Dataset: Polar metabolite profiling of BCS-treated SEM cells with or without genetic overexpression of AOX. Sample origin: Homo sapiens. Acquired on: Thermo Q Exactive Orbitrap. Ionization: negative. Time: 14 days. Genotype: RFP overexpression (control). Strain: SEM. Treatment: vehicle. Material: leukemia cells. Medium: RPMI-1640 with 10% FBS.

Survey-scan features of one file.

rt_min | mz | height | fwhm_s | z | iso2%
18.05 | 163.994 | 1.0e5 | 18 | - | -
18.05 | 349.389 | 8.9e4 | 20 | - | -
18.05 | 418.904 | 8.1e4 | 3 | - | -
18.05 | 484.878 | 5.4e4 | 4 | - | -
18.08 | 164.978 | 1.0e6 | 35 | - | -
18.08 | 296.908 | 8.2e5 | 29 | 1 | -
18.08 | 277.925 | 6.4e5 | 26 | - | -
18.08 | 895.373 | 5.2e5 | 23 | - | -
18.08 | 190.943 | 5.1e5 | 31 | - | -
18.08 | 812.748 | 2.2e5 | 7 | - | -
18.08 | 140.934 | 1.4e5 | 10 | - | -
18.08 | 189.007 | 1.2e5 | 16 | - | -
18.08 | 102.990 | 1.0e5 | 19 | - | -
18.10 | 478.857 | 1.1e5 | 6 | - | -
18.10 | 440.810 | 7.0e4 | 12 | - | -
18.10 | 144.975 | 1.2e6 | 32 | - | -
18.10 | 220.179 | 3.9e5 | 4 | - | -
18.10 | 123.971 | 3.5e5 | 35 | - | -
18.10 | 134.973 | 2.2e5 | 32 | - | -
18.10 | 230.947 | 1.8e5 | 3 | - | -
18.10 | 235.170 | 1.5e5 | 3 | - | -
18.10 | 218.968 | 1.4e5 | 10 | - | -
18.10 | 139.001 | 9.9e4 | 6 | - | -
18.10 | 614.304 | 9.7e4 | 6 | - | -
18.10 | 127.076 | 9.6e4 | 13 | - | -
18.10 | 93.001 | 9.4e4 | 7 | - | -
18.10 | 401.076 | 8.9e4 | 9 | - | -
18.10 | 634.297 | 7.8e4 | 12 | - | -
18.10 | 667.284 | 7.7e4 | 6 | - | -
18.10 | 93.019 | 7.0e4 | 6 | - | -
18.10 | 262.919 | 6.4e4 | 13 | - | -
18.13 | 257.922 | 1.9e5 | 4 | - | -
18.13 | 229.021 | 1.7e5 | 17 | - | -
18.13 | 228.839 | 1.7e5 | 6 | - | -
18.13 | 122.931 | 1.1e5 | 19 | - | -
18.13 | 294.768 | 1.1e5 | 9 | - | -
18.13 | 96.977 | 8.4e4 | 12 | - | -
18.13 | 335.055 | 7.3e4 | 15 | - | -
18.15 | 306.922 | 1.3e5 | 41 | - | -
18.15 | 71.013 | 1.0e5 | 4 | - | -
18.15 | 378.886 | 9.2e4 | 8 | - | -
18.15 | 154.015 | 8.0e4 | 7 | - | -
18.18 | 295.041 | 7.2e4 | 9 | - | -
18.18 | 100.040 | 7.1e4 | 6 | - | -
18.18 | 155.108 | 6.9e4 | 6 | - | -
18.20 | 207.953 | 7.5e4 | 9 | - | -
18.20 | 418.866 | 6.5e4 | 3 | - | -
18.23 | 266.929 | 1.2e5 | 21 | - | -
18.23 | 115.003 | 8.3e4 | 6 | - | -
18.23 | 154.947 | 7.7e4 | 13 | - | -
18.23 | 873.717 | 6.9e4 | 6 | - | -
18.23 | 135.945 | 6.4e4 | 33 | - | -
18.25 | 240.950 | 5.6e4 | 3 | - | -
18.28 | 200.957 | 1.2e5 | 15 | - | -
18.30 | 799.730 | 1.7e5 | 7 | - | -
18.30 | 852.714 | 1.6e5 | 9 | - | -
18.30 | 693.766 | 1.5e5 | 7 | - | -
18.30 | 673.769 | 1.5e5 | 8 | 1 | -
18.30 | 726.750 | 1.4e5 | 10 | - | -
18.30 | 832.714 | 1.3e5 | 7 | - | -
18.30 | 461.837 | 7.0e4 | 8 | - | -
18.30 | 885.698 | 6.9e4 | 6 | - | -
18.32 | 408.855 | 3.9e5 | 9 | 1 | -
18.32 | 355.873 | 3.7e5 | 9 | 1 | -
18.32 | 640.782 | 1.3e5 | 10 | - | -
18.32 | 620.785 | 1.1e5 | 10 | 1 | -
18.32 | 567.802 | 1.0e5 | 7 | - | -
18.32 | 246.930 | 5.5e4 | 14 | - | -
18.33 | 522.805 | 5.3e5 | 10 | - | -
18.33 | 746.747 | 1.7e5 | 7 | - | -
18.33 | 946.671 | 1.5e5 | 9 | - | -
18.33 | 668.764 | 1.2e5 | 9 | - | -
18.33 | 905.695 | 1.1e5 | 6 | - | -
18.33 | 587.797 | 9.2e4 | 6 | - | -
18.34 | 648.768 | 7.1e4 | 7 | - | -
18.35 | 116.928 | 4.3e5 | 21 | - | -
18.35 | 628.773 | 4.2e5 | 8 | 1 | -
18.35 | 562.800 | 3.4e5 | 10 | - | -
18.35 | 840.705 | 3.4e5 | 9 | - | -
18.35 | 375.869 | 2.7e5 | 10 | - | -
18.35 | 734.737 | 2.4e5 | 8 | - | -
18.35 | 754.736 | 1.4e5 | 6 | - | -
18.35 | 681.756 | 9.5e4 | 5 | 1 | -
18.35 | 288.895 | 9.0e4 | 10 | - | -
18.35 | 787.722 | 8.9e4 | 6 | - | -
18.35 | 392.881 | 7.3e4 | 11 | - | -
18.37 | 456.834 | 8.6e5 | 9 | 1 | -
18.37 | 284.898 | 1.0e5 | 10 | - | -
18.38 | 856.679 | 1.6e5 | 6 | - | -
18.38 | 286.916 | 1.5e5 | 11 | - | -
18.38 | 326.909 | 9.4e4 | 12 | - | -
18.38 | 636.760 | 7.3e4 | 5 | - | -
18.38 | 272.900 | 6.4e4 | 9 | - | -
18.38 | 656.755 | 5.8e4 | 5 | 1 | -
18.39 | 363.860 | 1.1e5 | 7 | - | -
18.39 | 383.856 | 7.9e4 | 8 | 1 | -
18.39 | 689.743 | 6.7e4 | 5 | - | -
18.39 | 432.873 | 6.0e4 | 9 | - | -
18.39 | 664.742 | 5.9e4 | 5 | - | -
18.40 | 472.808 | 3.8e5 | 8 | 1 | 16
18.40 | 538.779 | 2.7e5 | 7 | 1 | 13
18.40 | 644.746 | 1.6e5 | 6 | 1 | 14
18.40 | 750.714 | 1.5e5 | 8 | - | -
18.40 | 424.829 | 1.5e5 | 6 | 1 | -
18.40 | 578.773 | 1.4e5 | 8 | - | -
18.43 | 432.816 | 6.2e5 | 9 | 1 | 13
18.43 | 180.932 | 1.3e5 | 12 | - | -
18.43 | 660.720 | 1.1e5 | 6 | 1 | 22
18.43 | 766.687 | 9.9e4 | 6 | - | -
18.43 | 220.944 | 9.9e4 | 11 | - | -
18.43 | 485.798 | 6.1e4 | 3 | - | -
18.43 | 371.847 | 5.5e4 | 6 | - | -
18.45 | 366.844 | 8.0e5 | 8 | 1 | 12
18.45 | 488.782 | 2.5e5 | 8 | 1 | 18
18.45 | 554.755 | 1.8e5 | 6 | 1 | 28
18.45 | 594.747 | 8.8e4 | 7 | - | -
18.45 | 129.019 | 4.0e5 | 28 | - | -
18.45 | 200.942 | 1.5e5 | 18 | - | -
18.45 | 161.957 | 1.3e5 | 15 | - | -
18.45 | 112.988 | 9.9e4 | 21 | - | -
18.45 | 180.952 | 8.6e4 | 18 | - | -
18.45 | 782.661 | 8.4e4 | 6 | - | -
18.45 | 676.696 | 8.0e4 | 6 | 1 | 29
18.45 | 610.723 | 7.3e4 | 8 | - | -
18.47 | 448.789 | 4.5e5 | 8 | 1 | 19
18.47 | 570.729 | 1.5e5 | 8 | - | -
18.47 | 384.816 | 1.1e5 | 9 | - | -
18.47 | 440.803 | 6.2e4 | 8 | 1 | -
18.47 | 692.670 | 5.9e4 | 7 | 1 | 39
18.48 | 140.940 | 2.1e5 | 17 | - | -
18.48 | 504.756 | 1.7e5 | 8 | - | -
18.48 | 156.952 | 1.6e5 | 18 | - | -
18.48 | 304.869 | 8.1e4 | 12 | - | -
18.48 | 93.019 | 7.1e4 | 66 | - | -
18.50 | 382.818 | 5.5e5 | 8 | - | -
18.50 | 302.890 | 6.1e4 | 12 | - | -
18.50 | 342.826 | 8.8e5 | 12 | 1 | 19
18.50 | 464.763 | 3.7e5 | 9 | 1 | 31
18.50 | 194.908 | 2.2e5 | 17 | - | -
18.50 | 708.643 | 7.0e4 | 8 | - | -
18.50 | 626.697 | 5.9e4 | 6 | - | -
18.50 | 588.701 | 5.7e4 | 7 | - | -
18.50 | 830.581 | 5.6e4 | 8 | - | -
18.52 | 520.729 | 1.4e5 | 11 | - | -
18.52 | 586.702 | 1.3e5 | 8 | - | -
18.53 | 398.792 | 4.4e5 | 14 | - | -
18.53 | 400.790 | 1.0e5 | 14 | - | -
18.53 | 522.727 | 5.4e4 | 8 | - | -
18.55 | 602.676 | 1.0e5 | 12 | - | -
18.55 | 482.735 | 9.7e4 | 15 | - | -
18.55 | 480.737 | 2.8e5 | 17 | - | -
18.55 | 320.844 | 1.5e5 | 14 | - | -
18.55 | 97.984 | 8.5e4 | 23 | - | -
18.55 | 141.974 | 7.4e4 | 23 | - | -
18.55 | 580.694 | 7.0e4 | 12 | - | -
18.55 | 119.002 | 5.7e4 | 23 | - | -
18.58 | 95.986 | 1.1e6 | 25 | - | -
18.58 | 358.799 | 6.9e5 | 20 | 1 | 31
18.58 | 278.852 | 2.9e5 | 16 | - | -
18.60 | 536.702 | 1.0e5 | 25 | - | -
18.61 | 118.958 | 4.6e5 | 26 | - | -
18.61 | 414.766 | 3.4e5 | 20 | - | -
18.61 | 74.968 | 1.3e5 | 26 | - | -
18.61 | 618.652 | 9.7e4 | 23 | - | -
18.61 | 240.857 | 6.4e4 | 12 | - | -
18.61 | 216.916 | 5.9e4 | 19 | - | -
18.61 | 538.700 | 5.8e4 | 20 | - | -
18.61 | 100.965 | 5.5e4 | 26 | - | -
18.62 | 292.827 | 7.2e5 | 17 | 1 | 31
18.62 | 374.773 | 3.9e5 | 16 | - | -
18.62 | 496.711 | 2.3e5 | 22 | - | -
18.62 | 416.764 | 1.1e5 | 19 | - | -
18.62 | 634.626 | 7.3e4 | 17 | - | -
18.62 | 338.816 | 6.9e4 | 17 | - | -
18.62 | 432.738 | 6.0e4 | 17 | - | -
18.63 | 154.915 | 1.1e6 | 20 | - | -
18.63 | 139.975 | 9.2e5 | 22 | - | -
18.63 | 336.817 | 2.5e5 | 17 | - | -
18.63 | 156.913 | 1.7e5 | 20 | - | -
18.63 | 498.709 | 1.0e5 | 21 | - | -
18.63 | 177.931 | 5.7e4 | 20 | - | -
18.66 | 80.965 | 3.7e5 | 72 | - | -
18.66 | 200.903 | 1.9e5 | 20 | - | -
18.66 | 114.980 | 8.0e4 | 23 | - | -
18.66 | 552.677 | 7.6e4 | 20 | - | -
18.66 | 117.963 | 7.1e4 | 25 | - | -
18.68 | 474.729 | 5.8e4 | 17 | - | -
18.70 | 430.740 | 1.4e5 | 17 | - | -
18.71 | 376.771 | 1.5e5 | 16 | - | -
18.71 | 512.685 | 1.3e5 | 14 | - | -
18.71 | 436.773 | 8.9e4 | 16 | - | -
18.71 | 514.682 | 7.1e4 | 15 | - | -
18.71 | 298.861 | 5.8e4 | 15 | - | -
18.73 | 596.668 | 6.9e4 | 19 | - | -
18.92 | 112.988 | 7.0e4 | 6 | - | -
18.94 | 162.960 | 7.7e5 | 6 | - | -
18.94 | 244.906 | 5.5e5 | 3 | - | -
18.94 | 122.967 | 4.0e5 | 6 | - | -
18.94 | 178.934 | 3.4e5 | 6 | - | -
18.94 | 326.852 | 2.9e5 | 13 | - | -
18.94 | 310.877 | 2.8e5 | 3 | - | -
18.94 | 188.939 | 2.6e5 | 6 | - | -
18.94 | 382.818 | 1.8e5 | 14 | - | -
18.94 | 366.844 | 1.7e5 | 3 | - | -
18.94 | 432.815 | 1.4e5 | 3 | - | -
18.94 | 448.789 | 1.3e5 | 13 | - | -
18.94 | 166.957 | 1.0e5 | 6 | - | -
18.94 | 488.782 | 6.9e4 | 13 | - | -
18.94 | 504.756 | 5.9e4 | 12 | - | -
19.18 | 99.009 | 2.6e5 | 11 | - | -
19.18 | 310.878 | 1.7e5 | 22 | - | -
19.18 | 350.870 | 1.0e5 | 22 | - | -
19.18 | 416.842 | 8.0e4 | 7 | - | -
19.39 | 112.988 | 8.0e4 | 8 | - | -
19.41 | 129.019 | 4.0e5 | 48 | - | -
19.49 | 99.009 | 2.8e5 | 16 | - | -
19.57 | 112.988 | 7.1e4 | 8 | - | -
19.83 | 334.896 | 1.4e5 | 3 | - | -
19.83 | 400.868 | 9.5e4 | 3 | - | -
19.88 | 112.988 | 6.6e4 | 6 | - | -
